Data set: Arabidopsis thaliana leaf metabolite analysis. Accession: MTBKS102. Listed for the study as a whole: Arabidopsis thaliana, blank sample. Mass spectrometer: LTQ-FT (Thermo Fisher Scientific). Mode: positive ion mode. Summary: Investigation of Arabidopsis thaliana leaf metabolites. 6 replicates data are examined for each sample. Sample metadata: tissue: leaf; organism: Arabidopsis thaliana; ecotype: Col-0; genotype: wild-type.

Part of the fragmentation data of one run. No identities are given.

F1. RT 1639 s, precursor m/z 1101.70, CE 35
# very strong (> 50 %)
665.26
# strong (20–50 %)
666.32 1043.29 1083.56
# medium (5–20 %)
485.20 486.29 607.33 647.29 892.40 1044.47

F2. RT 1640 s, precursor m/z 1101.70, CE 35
# very strong (> 50 %)
665.29
# strong (20–50 %)
647.32 666.26 1043.44 1083.60
# medium (5–20 %)
485.23 486.19 607.33 892.37 1084.57

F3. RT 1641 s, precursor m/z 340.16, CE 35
# very strong (> 50 %)
304.86
# strong (20–50 %)
230.96
# medium (5–20 %)
248.94 287.02 305.97
# weak (≤ 5 %)
105.20 127.20

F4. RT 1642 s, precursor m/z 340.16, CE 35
# very strong (> 50 %)
304.95
# strong (20–50 %)
230.90
# medium (5–20 %)
248.90 287.05 304.26 306.14
# weak (≤ 5 %)
105.17 127.05 231.96 288.12

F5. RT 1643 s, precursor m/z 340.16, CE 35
# very strong (> 50 %)
304.86
# strong (20–50 %)
230.92
# medium (5–20 %)
249.01 286.96 304.22 306.00
# weak (≤ 5 %)
105.17 127.11 232.02 248.30

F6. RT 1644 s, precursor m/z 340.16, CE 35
# very strong (> 50 %)
304.97
# strong (20–50 %)
230.93 287.06 304.27
# medium (5–20 %)
248.83 305.89
# weak (≤ 5 %)
105.12 127.18 231.99 288.07

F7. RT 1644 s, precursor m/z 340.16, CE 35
# very strong (> 50 %)
304.83
# strong (20–50 %)
230.96
# medium (5–20 %)
249.00 287.05 305.94
# weak (≤ 5 %)
105.19 127.14 232.06 248.32

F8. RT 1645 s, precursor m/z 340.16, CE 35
# very strong (> 50 %)
304.94
# strong (20–50 %)
230.93 286.95 304.34
# medium (5–20 %)
248.83 305.92
# weak (≤ 5 %)
105.20 127.18 232.04 288.09

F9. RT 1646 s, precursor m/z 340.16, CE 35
# very strong (> 50 %)
304.82
# strong (20–50 %)
230.95
# medium (5–20 %)
248.99 286.96 306.02
# weak (≤ 5 %)
105.23 127.15 232.08 248.29 288.08

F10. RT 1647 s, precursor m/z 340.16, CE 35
# very strong (> 50 %)
304.93
# strong (20–50 %)
230.94 287.00
# medium (5–20 %)
249.00 304.20 306.05
# weak (≤ 5 %)
105.19 127.12 232.03 248.35

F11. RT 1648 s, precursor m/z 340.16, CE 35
# very strong (> 50 %)
304.87
# strong (20–50 %)
231.00
# medium (5–20 %)
248.98 286.98 304.18 306.05
# weak (≤ 5 %)
105.20 127.19 232.00 287.99

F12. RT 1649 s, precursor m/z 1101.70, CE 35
# very strong (> 50 %)
665.20
# strong (20–50 %)
647.23 666.35 1043.38
# medium (5–20 %)
485.30 486.24 607.25 892.39 1083.47 1084.60

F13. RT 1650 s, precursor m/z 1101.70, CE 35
# very strong (> 50 %)
665.28
# strong (20–50 %)
647.24 666.38 1043.41 1083.52
# medium (5–20 %)
485.29 486.34 607.35 892.41 1084.62

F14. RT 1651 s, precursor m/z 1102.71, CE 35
# very strong (> 50 %)
665.30
# strong (20–50 %)
666.26 1043.44
# medium (5–20 %)
485.33 486.30 647.30 892.39 1044.48 1083.60 1084.59

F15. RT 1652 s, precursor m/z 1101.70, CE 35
# very strong (> 50 %)
665.21
# strong (20–50 %)
666.34 1043.48 1083.57
# medium (5–20 %)
485.24 486.26 607.32 647.26 892.37 1084.62

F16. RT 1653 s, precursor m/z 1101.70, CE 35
# very strong (> 50 %)
665.23
# strong (20–50 %)
647.20 666.25 1043.45 1083.54
# medium (5–20 %)
485.29 486.25 607.30 892.35 1084.65

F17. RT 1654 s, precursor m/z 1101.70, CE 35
# very strong (> 50 %)
665.25
# strong (20–50 %)
647.22 666.35 1043.34 1083.56
# medium (5–20 %)
485.29 648.24 891.58 892.44 1084.64

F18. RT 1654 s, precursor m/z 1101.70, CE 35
# very strong (> 50 %)
665.25
# strong (20–50 %)
647.25 666.25 1043.43 1083.50
# medium (5–20 %)
485.28 486.23 607.22 892.44 1084.67

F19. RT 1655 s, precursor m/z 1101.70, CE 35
# very strong (> 50 %)
665.28
# strong (20–50 %)
666.29 1043.38 1083.56
# medium (5–20 %)
485.32 486.35 647.22 648.35 892.36 1084.69

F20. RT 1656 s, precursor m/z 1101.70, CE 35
# very strong (> 50 %)
665.28
# strong (20–50 %)
647.27 666.25 1043.38 1083.48
# medium (5–20 %)
485.30 486.27 607.31 892.35 1084.64

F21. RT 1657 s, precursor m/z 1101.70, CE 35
# very strong (> 50 %)
665.28
# strong (20–50 %)
647.25 666.35 1043.36
# medium (5–20 %)
485.25 607.25 892.43 1044.46 1083.52 1084.54

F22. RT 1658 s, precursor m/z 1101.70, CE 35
# very strong (> 50 %)
665.25
# strong (20–50 %)
647.22 666.27 1043.34 1044.39 1083.55
# medium (5–20 %)
485.23 486.24 892.31 1084.58

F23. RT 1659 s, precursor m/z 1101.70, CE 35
# very strong (> 50 %)
665.25
# strong (20–50 %)
647.22 666.24 1043.40 1083.52
# medium (5–20 %)
485.32 486.24 607.23 892.30 1084.59

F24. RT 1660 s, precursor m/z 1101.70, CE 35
# very strong (> 50 %)
665.24
# strong (20–50 %)
647.28 666.24 1043.45
# medium (5–20 %)
485.33 607.27 648.25 892.30 1083.65 1084.65

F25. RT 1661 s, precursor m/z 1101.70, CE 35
# very strong (> 50 %)
665.24
# strong (20–50 %)
666.35 1043.38 1083.61
# medium (5–20 %)
485.25 486.23 607.29 647.21 892.34 1084.63

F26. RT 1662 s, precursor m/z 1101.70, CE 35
# very strong (> 50 %)
665.23
# strong (20–50 %)
647.24 666.27 1043.35 1083.53
# medium (5–20 %)
485.25 486.21 607.39 892.34 1084.68

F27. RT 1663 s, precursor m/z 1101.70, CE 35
# very strong (> 50 %)
665.26
# strong (20–50 %)
647.32 666.23 1043.43 1083.64
# medium (5–20 %)
485.22 486.24 648.34 892.41 1084.65

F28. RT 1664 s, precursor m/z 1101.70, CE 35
# very strong (> 50 %)
665.24
# strong (20–50 %)
666.32 1043.39
# medium (5–20 %)
485.24 607.22 647.22 892.42 1044.49 1083.54 1084.55

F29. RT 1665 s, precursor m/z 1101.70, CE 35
# very strong (> 50 %)
665.29
# strong (20–50 %)
666.28 1043.36
# medium (5–20 %)
485.30 486.24 607.29 647.26 892.31 1083.49 1084.61

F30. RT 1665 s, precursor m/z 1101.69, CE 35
# very strong (> 50 %)
665.25
# strong (20–50 %)
647.30 666.18 1043.43 1083.52
# medium (5–20 %)
485.23 486.26 607.30 892.34 1084.65

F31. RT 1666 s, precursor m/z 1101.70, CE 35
# very strong (> 50 %)
665.27
# strong (20–50 %)
647.24 666.34 1043.41 1083.53
# medium (5–20 %)
485.28 486.29 607.31 892.32 1084.69

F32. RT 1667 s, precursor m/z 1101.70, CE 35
# very strong (> 50 %)
665.27
# strong (20–50 %)
647.36 666.21 1043.44
# medium (5–20 %)
485.23 648.37 892.44 1044.54 1083.57 1084.56

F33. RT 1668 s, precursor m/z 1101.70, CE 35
# very strong (> 50 %)
665.24
# strong (20–50 %)
647.27 666.20 1043.46 1083.52
# medium (5–20 %)
485.34 486.26 607.33 892.40 1084.55

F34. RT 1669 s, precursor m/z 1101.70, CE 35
# very strong (> 50 %)
665.28
# strong (20–50 %)
647.24 666.31 1043.39 1083.55
# medium (5–20 %)
485.26 486.29 607.23 892.38 1084.54

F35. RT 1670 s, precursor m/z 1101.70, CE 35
# very strong (> 50 %)
665.26
# strong (20–50 %)
647.25 666.32 1043.38 1083.54
# medium (5–20 %)
485.25 486.23 892.40 1044.53 1084.65

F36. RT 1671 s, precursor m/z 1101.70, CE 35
# very strong (> 50 %)
665.27
# strong (20–50 %)
666.29 1043.42 1083.52
# medium (5–20 %)
485.22 486.21 607.19 647.23 892.35 1084.57

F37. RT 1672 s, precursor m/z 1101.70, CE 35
# very strong (> 50 %)
665.29
# strong (20–50 %)
647.30 666.34 1043.42 1083.59
# medium (5–20 %)
485.22 486.30 892.37 1044.50 1084.69

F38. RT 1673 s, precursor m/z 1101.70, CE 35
# very strong (> 50 %)
665.26
# strong (20–50 %)
647.29 666.30 1043.33 1083.57
# medium (5–20 %)
485.33 486.17 607.37 892.36 1084.64

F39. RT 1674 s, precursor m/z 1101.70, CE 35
# very strong (> 50 %)
665.24
# strong (20–50 %)
647.30 666.27 1043.42
# medium (5–20 %)
485.29 486.26 892.38 1044.38 1083.53 1084.57

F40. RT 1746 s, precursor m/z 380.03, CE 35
# very strong (> 50 %)
309.95 311.89
# strong (20–50 %)
310.94
# medium (5–20 %)
313.01

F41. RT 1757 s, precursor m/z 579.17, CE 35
# very strong (> 50 %)
432.95
# medium (5–20 %)
287.09

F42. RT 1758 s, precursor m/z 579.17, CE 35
# very strong (> 50 %)
433.04
# medium (5–20 %)
287.10
# weak (≤ 5 %)
434.17

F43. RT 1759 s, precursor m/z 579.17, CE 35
# very strong (> 50 %)
432.96
# medium (5–20 %)
287.08

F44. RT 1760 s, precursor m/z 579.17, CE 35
# very strong (> 50 %)
432.99
# medium (5–20 %)
287.07
# weak (≤ 5 %)
433.96

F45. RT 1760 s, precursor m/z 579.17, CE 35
# very strong (> 50 %)
433.00
# medium (5–20 %)
287.07

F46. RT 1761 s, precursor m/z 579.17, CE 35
# very strong (> 50 %)
433.01
# medium (5–20 %)
287.04
# weak (≤ 5 %)
434.09

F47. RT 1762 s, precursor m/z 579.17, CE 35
# very strong (> 50 %)
432.98
# medium (5–20 %)
287.06
# weak (≤ 5 %)
434.05

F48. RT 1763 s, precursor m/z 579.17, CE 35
# very strong (> 50 %)
433.02
# medium (5–20 %)
287.14

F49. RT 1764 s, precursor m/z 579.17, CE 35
# very strong (> 50 %)
432.98
# medium (5–20 %)
287.07

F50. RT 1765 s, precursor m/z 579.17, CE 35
# very strong (> 50 %)
433.02
# medium (5–20 %)
287.11
# weak (≤ 5 %)
433.95

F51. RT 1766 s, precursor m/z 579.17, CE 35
# very strong (> 50 %)
433.03
# medium (5–20 %)
287.03

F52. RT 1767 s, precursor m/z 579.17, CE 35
# very strong (> 50 %)
433.01
# medium (5–20 %)
287.08

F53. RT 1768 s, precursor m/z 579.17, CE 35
# very strong (> 50 %)
432.99
# medium (5–20 %)
287.19
# weak (≤ 5 %)
434.03

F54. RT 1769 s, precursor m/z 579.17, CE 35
# very strong (> 50 %)
433.00
# medium (5–20 %)
287.12
# weak (≤ 5 %)
433.98

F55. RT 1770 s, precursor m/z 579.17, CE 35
# very strong (> 50 %)
433.02
# medium (5–20 %)
287.04

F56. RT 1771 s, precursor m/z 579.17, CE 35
# very strong (> 50 %)
432.95
# medium (5–20 %)
287.19
# weak (≤ 5 %)
434.06 549.52 569.54

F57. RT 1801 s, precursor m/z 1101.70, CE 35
# very strong (> 50 %)
665.22
# strong (20–50 %)
647.31 666.26 1043.36 1083.60
# medium (5–20 %)
485.28 486.21 607.37 892.38 1084.70

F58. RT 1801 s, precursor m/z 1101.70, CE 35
# very strong (> 50 %)
665.24
# strong (20–50 %)
647.22 666.38 1043.40 1083.57
# medium (5–20 %)
485.29 486.32 607.25 892.31 1084.53

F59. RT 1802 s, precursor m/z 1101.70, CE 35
# very strong (> 50 %)
665.28
# strong (20–50 %)
1043.40 1083.59
# medium (5–20 %)
485.32 486.18 607.38 647.27 666.35 892.32 1084.74

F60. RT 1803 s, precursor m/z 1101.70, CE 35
# very strong (> 50 %)
665.22
# strong (20–50 %)
666.35 1043.41
# medium (5–20 %)
485.26 486.14 607.37 647.35 892.39 1083.75 1084.76

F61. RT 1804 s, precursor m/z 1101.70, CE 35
# very strong (> 50 %)
665.26
# strong (20–50 %)
647.32 666.26 1043.40 1083.42
# medium (5–20 %)
485.22 486.24 892.44 1044.42 1084.51

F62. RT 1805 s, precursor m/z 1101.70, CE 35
# very strong (> 50 %)
665.24
# strong (20–50 %)
647.30 666.31 1043.41 1083.56
# medium (5–20 %)
485.30 486.25 607.42 892.34 1084.52

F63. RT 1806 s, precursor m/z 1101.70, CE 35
# very strong (> 50 %)
665.23
# strong (20–50 %)
647.28 666.31 1043.35 1083.54
# medium (5–20 %)
485.32 607.28 892.37 1044.38 1084.68

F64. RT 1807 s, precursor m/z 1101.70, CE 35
# very strong (> 50 %)
665.26
# strong (20–50 %)
647.26 666.29 1043.43 1083.57
# medium (5–20 %)
485.30 486.30 892.39 1044.48 1084.67

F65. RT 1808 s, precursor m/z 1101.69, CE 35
# very strong (> 50 %)
665.25
# strong (20–50 %)
666.29 1043.42 1083.49
# medium (5–20 %)
485.25 486.21 607.35 647.21 892.33 1084.59

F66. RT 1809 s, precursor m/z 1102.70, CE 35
# very strong (> 50 %)
665.29
# strong (20–50 %)
666.27 1043.37 1044.46 1083.57
# medium (5–20 %)
485.27 486.21 647.24 892.38 1084.54

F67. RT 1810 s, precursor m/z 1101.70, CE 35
# very strong (> 50 %)
665.24
# strong (20–50 %)
666.26 1043.40 1044.45 1083.51
# medium (5–20 %)
647.31 648.33 834.23 892.40 1084.60

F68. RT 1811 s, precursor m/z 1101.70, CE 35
# very strong (> 50 %)
665.24
# strong (20–50 %)
666.33 1043.35 1083.53
# medium (5–20 %)
485.26 486.29 607.30 647.26 892.39 1084.50

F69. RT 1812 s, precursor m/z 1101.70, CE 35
# very strong (> 50 %)
665.26
# strong (20–50 %)
666.39 1043.39 1083.57
# medium (5–20 %)
485.27 607.25 647.22 648.24 892.43 1084.57

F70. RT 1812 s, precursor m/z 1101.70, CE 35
# very strong (> 50 %)
665.27
# strong (20–50 %)
666.40 1043.42 1083.50
# medium (5–20 %)
485.27 486.36 607.28 647.23 892.36 1084.70

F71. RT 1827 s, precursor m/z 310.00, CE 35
# very strong (> 50 %)
244.05 266.03 279.97
# strong (20–50 %)
202.02 245.05
# medium (5–20 %)
175.12 208.05 209.07 267.03 280.99

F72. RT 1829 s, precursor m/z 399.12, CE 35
# very strong (> 50 %)
237.05
# medium (5–20 %)
130.20 144.12 177.06 205.11
# weak (≤ 5 %)
147.18 160.07 206.21 367.10

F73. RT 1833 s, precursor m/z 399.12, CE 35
# very strong (> 50 %)
237.00
# medium (5–20 %)
130.23 144.25 177.11 205.06
# weak (≤ 5 %)
160.17 206.14 259.19

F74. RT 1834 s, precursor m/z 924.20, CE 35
# very strong (> 50 %)
868.75 886.42 887.10
# strong (20–50 %)
739.10 788.77 824.26 851.01 869.58 900.71 905.79

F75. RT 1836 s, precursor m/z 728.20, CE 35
# very strong (> 50 %)
516.90 544.46 678.60
# strong (20–50 %)
331.08 383.20 390.91
# medium (5–20 %)
516.20 524.56 543.58 677.91

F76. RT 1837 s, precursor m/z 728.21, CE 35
# very strong (> 50 %)
516.86 544.33 678.60
# strong (20–50 %)
331.11 383.14 390.92
# medium (5–20 %)
516.23 524.62 677.72 695.63

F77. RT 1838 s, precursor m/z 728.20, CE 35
# very strong (> 50 %)
516.93 544.57 678.49
# strong (20–50 %)
331.15 383.22 390.91 543.35
# medium (5–20 %)
516.18 524.60 677.77

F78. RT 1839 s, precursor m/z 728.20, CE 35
# very strong (> 50 %)
516.76 544.41 678.49
# strong (20–50 %)
331.20 383.20 391.04
# medium (5–20 %)
524.69 542.88 562.64 695.70

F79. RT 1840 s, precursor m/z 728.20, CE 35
# very strong (> 50 %)
516.80 544.53 678.51
# strong (20–50 %)
331.19 383.18 543.60
# medium (5–20 %)
390.93 524.64 677.68 695.69

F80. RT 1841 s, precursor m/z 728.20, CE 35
# very strong (> 50 %)
517.03 544.52 678.49
# strong (20–50 %)
331.15 383.16 390.95 516.39
# medium (5–20 %)
524.56 543.38 696.00

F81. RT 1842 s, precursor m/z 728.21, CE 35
# very strong (> 50 %)
516.75 544.55 678.37
# strong (20–50 %)
331.25 383.18
# medium (5–20 %)
391.06 524.61 543.24 695.80
# weak (≤ 5 %)
562.67

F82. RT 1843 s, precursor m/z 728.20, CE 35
# very strong (> 50 %)
516.84 544.45 678.49
# strong (20–50 %)
331.12 383.10 391.05
# medium (5–20 %)
516.19 543.41 677.49 695.81

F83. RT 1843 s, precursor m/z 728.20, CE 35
# very strong (> 50 %)
516.82 544.42 678.65
# strong (20–50 %)
331.21 383.16 390.91
# medium (5–20 %)
516.19 524.44 543.48 677.89

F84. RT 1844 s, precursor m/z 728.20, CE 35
# very strong (> 50 %)
383.13 516.99 544.37 678.61
# strong (20–50 %)
331.10 391.04 516.31
# medium (5–20 %)
524.67 677.84 695.90

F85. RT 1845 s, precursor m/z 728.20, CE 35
# very strong (> 50 %)
516.92 544.45 678.41
# strong (20–50 %)
331.22 383.10 391.06
# medium (5–20 %)
516.19 524.46 562.59 695.91

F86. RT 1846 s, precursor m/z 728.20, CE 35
# very strong (> 50 %)
516.80 544.45 678.49
# strong (20–50 %)
331.18 383.11 391.07
# medium (5–20 %)
516.15 524.80 543.34 677.70

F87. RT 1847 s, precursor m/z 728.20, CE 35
# very strong (> 50 %)
516.92 544.47 678.45
# strong (20–50 %)
331.15 383.18 390.92
# medium (5–20 %)
516.18 524.67 543.32 677.44

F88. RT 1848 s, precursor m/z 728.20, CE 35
# very strong (> 50 %)
516.84 544.40 678.61
# strong (20–50 %)
331.18 383.09 390.98
# medium (5–20 %)
516.22 524.47 677.77 695.73

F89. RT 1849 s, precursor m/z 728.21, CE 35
# very strong (> 50 %)
516.83 544.32 678.42
# strong (20–50 %)
331.17 383.16
# medium (5–20 %)
391.05 516.15 542.88 677.43 695.59

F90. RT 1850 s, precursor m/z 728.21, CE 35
# very strong (> 50 %)
516.77 544.39 678.65
# strong (20–50 %)
331.22 383.08 391.03
# medium (5–20 %)
524.50 543.03 677.74 695.78

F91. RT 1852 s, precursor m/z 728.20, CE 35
# very strong (> 50 %)
516.77 544.46
# strong (20–50 %)
383.15 678.40
# medium (5–20 %)
331.14 391.00 524.67 695.78
# weak (≤ 5 %)
543.08 677.54

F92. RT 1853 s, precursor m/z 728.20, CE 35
# very strong (> 50 %)
516.76 544.42
# strong (20–50 %)
383.09 390.96 678.38
# medium (5–20 %)
331.14 677.32 695.86
# weak (≤ 5 %)
524.85 562.51

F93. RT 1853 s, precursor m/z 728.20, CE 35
# very strong (> 50 %)
516.77 544.48
# strong (20–50 %)
383.15 678.33
# medium (5–20 %)
331.12 391.14 543.05 695.84
# weak (≤ 5 %)
524.79 562.59

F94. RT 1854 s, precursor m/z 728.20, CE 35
# very strong (> 50 %)
516.75 544.39
# strong (20–50 %)
383.12 678.38
# medium (5–20 %)
331.09 391.04 524.49 542.82 695.92
# weak (≤ 5 %)
677.54

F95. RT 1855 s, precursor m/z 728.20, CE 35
# very strong (> 50 %)
516.74 544.52
# strong (20–50 %)
383.11 678.67
# medium (5–20 %)
331.14 391.12 524.61 542.88 677.89 695.80

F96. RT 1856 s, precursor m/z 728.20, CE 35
# very strong (> 50 %)
516.84 544.58
# strong (20–50 %)
383.19 678.54
# medium (5–20 %)
390.94 516.16 524.67 543.59 677.69 695.80

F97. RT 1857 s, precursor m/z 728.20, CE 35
# very strong (> 50 %)
516.82 544.37
# strong (20–50 %)
383.19 391.00 678.53
# medium (5–20 %)
516.20 524.57 543.18 677.58 695.96

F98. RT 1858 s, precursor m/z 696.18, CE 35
# very strong (> 50 %)
383.07 516.78 544.30
# medium (5–20 %)
391.04
# weak (≤ 5 %)
384.09 517.92 524.67 678.59

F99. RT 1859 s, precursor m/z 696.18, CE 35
# very strong (> 50 %)
383.10 516.70
# strong (20–50 %)
544.43
# medium (5–20 %)
391.07 678.38
# weak (≤ 5 %)
384.12 517.89 524.60 542.73 543.45

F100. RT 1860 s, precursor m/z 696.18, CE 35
# very strong (> 50 %)
383.12 516.79 544.31
# medium (5–20 %)
391.02 524.48
# weak (≤ 5 %)
384.04 517.83 678.50

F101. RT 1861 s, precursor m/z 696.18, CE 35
# very strong (> 50 %)
383.12 516.81
# strong (20–50 %)
544.47
# medium (5–20 %)
390.97 516.18 543.33 678.33
# weak (≤ 5 %)
384.22 517.92 524.76

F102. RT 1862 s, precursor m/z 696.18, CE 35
# very strong (> 50 %)
383.08 516.78
# strong (20–50 %)
544.50
# medium (5–20 %)
391.01 543.42
# weak (≤ 5 %)
384.24 517.76 524.60 678.61

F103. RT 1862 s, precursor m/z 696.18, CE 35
# very strong (> 50 %)
383.06 516.76 544.36
# medium (5–20 %)
391.00 524.39
# weak (≤ 5 %)
373.02 384.22 517.79 542.72 678.68

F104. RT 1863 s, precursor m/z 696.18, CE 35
# very strong (> 50 %)
383.11 516.73
# strong (20–50 %)
544.49
# medium (5–20 %)
390.97 543.63
# weak (≤ 5 %)
517.79 524.11 524.80 542.73 678.56

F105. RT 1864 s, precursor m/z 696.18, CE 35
# very strong (> 50 %)
383.09 516.81 544.30
# medium (5–20 %)
391.10 516.12 524.52 678.40
# weak (≤ 5 %)
384.10 517.93 542.43

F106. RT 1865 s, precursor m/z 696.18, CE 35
# very strong (> 50 %)
383.13 516.69 544.36
# medium (5–20 %)
391.00 678.36
# weak (≤ 5 %)
384.16 517.80 524.71 542.36 543.19

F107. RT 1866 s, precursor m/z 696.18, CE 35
# very strong (> 50 %)
383.06 516.75 544.51
# strong (20–50 %)
391.00
# medium (5–20 %)
543.61
# weak (≤ 5 %)
384.30 517.89 524.20 524.82 677.94

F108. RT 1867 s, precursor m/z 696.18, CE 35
# very strong (> 50 %)
516.79 544.51
# strong (20–50 %)
383.10 391.10
# medium (5–20 %)
517.90 524.48 543.55
# weak (≤ 5 %)
384.19 542.84 678.47

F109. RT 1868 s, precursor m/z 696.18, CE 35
# very strong (> 50 %)
383.09 516.86 544.39
# strong (20–50 %)
391.03 516.22
# medium (5–20 %)
524.69
# weak (≤ 5 %)
373.13 384.22 517.90 678.02

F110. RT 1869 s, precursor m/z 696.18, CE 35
# very strong (> 50 %)
383.07 516.79 544.43
# strong (20–50 %)
391.01
# medium (5–20 %)
524.44
# weak (≤ 5 %)
373.01 384.04 411.22 517.81 677.95

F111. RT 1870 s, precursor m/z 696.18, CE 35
# very strong (> 50 %)
383.12 516.76 544.46
# strong (20–50 %)
390.98
# medium (5–20 %)
411.09 516.04 524.68 543.35 678.42
# weak (≤ 5 %)
542.64

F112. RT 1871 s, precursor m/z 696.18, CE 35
# very strong (> 50 %)
383.04 391.00 516.89 544.56
# strong (20–50 %)
516.24
# medium (5–20 %)
411.18 517.87 524.56 543.43 678.20

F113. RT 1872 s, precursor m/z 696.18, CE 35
# very strong (> 50 %)
383.08 390.99 516.88 544.60
# strong (20–50 %)
516.27
# medium (5–20 %)
275.13 373.04 411.08 524.60 543.30

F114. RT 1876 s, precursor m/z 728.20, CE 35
# very strong (> 50 %)
331.09
# strong (20–50 %)
544.62
# medium (5–20 %)
383.10 678.48
# weak (≤ 5 %)
271.17 299.05 391.05 516.97 543.73 695.83

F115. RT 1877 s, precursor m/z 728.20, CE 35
# very strong (> 50 %)
331.04
# strong (20–50 %)
544.64
# medium (5–20 %)
383.24 678.57
# weak (≤ 5 %)
271.24 299.16 332.13 391.03 543.75 695.92

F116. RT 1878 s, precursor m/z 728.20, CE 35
# very strong (> 50 %)
331.05
# strong (20–50 %)
544.58
# medium (5–20 %)
383.07 678.45
# weak (≤ 5 %)
271.11 299.15 391.08 543.40 677.69

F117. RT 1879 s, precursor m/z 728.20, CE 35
# very strong (> 50 %)
331.08
# strong (20–50 %)
544.64
# medium (5–20 %)
678.57
# weak (≤ 5 %)
271.06 299.12 332.19 383.13 391.01 543.31 677.72

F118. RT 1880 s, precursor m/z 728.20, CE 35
# very strong (> 50 %)
331.04
# strong (20–50 %)
544.52
# medium (5–20 %)
678.46
# weak (≤ 5 %)
271.22 299.06 332.18 383.10 391.08 677.79 695.95
